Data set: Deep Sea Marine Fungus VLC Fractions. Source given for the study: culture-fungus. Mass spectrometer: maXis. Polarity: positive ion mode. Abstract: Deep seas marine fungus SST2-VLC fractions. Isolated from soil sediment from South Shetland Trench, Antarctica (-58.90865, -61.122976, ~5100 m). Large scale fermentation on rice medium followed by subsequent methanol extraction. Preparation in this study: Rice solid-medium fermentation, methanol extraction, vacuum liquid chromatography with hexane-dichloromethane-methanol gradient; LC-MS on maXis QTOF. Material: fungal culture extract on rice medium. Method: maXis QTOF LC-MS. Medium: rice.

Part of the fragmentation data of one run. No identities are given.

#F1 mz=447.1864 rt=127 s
[
110.0707 : 4
151.0391 : 5
179.0335 : 27
195.0290 : 4
196.0602 : 39
208.0604 : 50
209.0631 : 7
222.0760 : 4
264.1228 : 100
265.1262 : 15
288.0979 : 6
292.1177 : 65
293.1213 : 10
317.0652 : 5
372.0130 : 7
445.1239 : 5
447.1860 : 26
]

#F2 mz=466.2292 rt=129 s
[
130.0970 : 2
151.0385 : 1
175.1186 : 11
179.0337 : 11
194.0441 : 2
196.0601 : 22
197.0630 : 2
208.0602 : 34
209.0638 : 3
222.0762 : 2
250.1069 : 10
264.1227 : 25
265.1260 : 4
278.1008 : 2
292.1179 : 4
466.2284 : 100
]

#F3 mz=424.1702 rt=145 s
[
151.0386 : 35
179.0336 : 92
194.0452 : 46
195.0290 : 44
196.0597 : 53
208.0611 : 43
209.0437 : 59
222.0756 : 29
241.0704 : 59
248.0550 : 84
264.1214 : 35
265.0820 : 100
292.1183 : 22
293.0771 : 35
361.1389 : 91
373.0564 : 24
375.0697 : 20
407.1434 : 20
]

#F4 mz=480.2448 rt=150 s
[
110.0718 : 2
130.0857 : 2
153.0553 : 2
178.0477 : 2
179.0336 : 12
194.0431 : 3
196.0597 : 22
197.0641 : 2
208.0600 : 35
209.0630 : 3
222.0747 : 2
264.1225 : 40
265.1258 : 4
292.1173 : 10
445.1716 : 5
459.1360 : 2
480.2445 : 100
]

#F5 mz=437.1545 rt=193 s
[
151.0383 : 37
179.0330 : 50
194.0440 : 52
195.0288 : 29
208.0601 : 17
225.0399 : 13
259.0600 : 13
262.1070 : 92
263.1108 : 20
264.1204 : 14
298.1078 : 45
317.0652 : 33
324.0707 : 39
343.0432 : 18
363.0824 : 15
371.0401 : 22
403.0661 : 17
437.1545 : 100
]

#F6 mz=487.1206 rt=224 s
[
296.0918 : 4
298.1073 : 4
356.0750 : 4
369.0607 : 4
372.0717 : 6
405.0784 : 5
440.1323 : 6
455.0940 : 100
456.0963 : 13
458.1428 : 5
459.0891 : 7
467.0938 : 4
487.1194 : 54
]

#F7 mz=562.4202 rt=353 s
[
179.0335 : 6
208.0600 : 44
209.0632 : 5
236.0914 : 35
237.0947 : 4
250.1077 : 2
296.2939 : 7
562.4196 : 100
]

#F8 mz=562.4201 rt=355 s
[
179.0333 : 8
208.0598 : 40
209.0626 : 5
236.0909 : 32
237.0942 : 3
250.1078 : 2
296.2937 : 6
297.2984 : 2
380.2786 : 2
402.2582 : 2
560.4030 : 2
562.4196 : 100
]

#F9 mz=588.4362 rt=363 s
[
95.0854 : 1
179.0329 : 4
208.0603 : 23
209.0629 : 1
236.0916 : 18
237.0938 : 3
250.1078 : 3
322.3098 : 14
323.3138 : 3
394.2951 : 3
426.3198 : 1
560.4025 : 1
584.4047 : 2
586.2960 : 1
586.4181 : 2
588.4356 : 100
]

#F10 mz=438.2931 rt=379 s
[
158.9627 : 2
268.0905 : 6
282.1058 : 7
289.1720 : 4
304.1823 : 2
324.1520 : 16
325.1552 : 5
338.1677 : 48
339.1693 : 13
340.1698 : 3
366.1962 : 2
380.2152 : 4
382.2288 : 5
438.2926 : 100
]

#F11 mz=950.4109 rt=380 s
[
349.0700 : 14
350.0737 : 3
399.1070 : 3
520.1202 : 18
521.1232 : 5
688.3457 : 3
698.3311 : 8
699.3339 : 6
716.3405 : 8
717.3442 : 5
766.3774 : 45
767.3807 : 30
768.3845 : 9
788.3604 : 20
789.3626 : 10
790.3640 : 3
791.4106 : 4
950.4120 : 100
]

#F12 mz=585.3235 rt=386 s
[
112.1128 : 2
179.0336 : 2
208.0593 : 6
250.1077 : 5
251.1023 : 2
324.3253 : 20
337.2371 : 2
338.2402 : 2
382.2948 : 1
420.2390 : 1
423.2710 : 3
426.2572 : 7
453.2820 : 2
558.4241 : 2
581.3470 : 4
582.3008 : 10
583.3048 : 5
585.3231 : 100
]
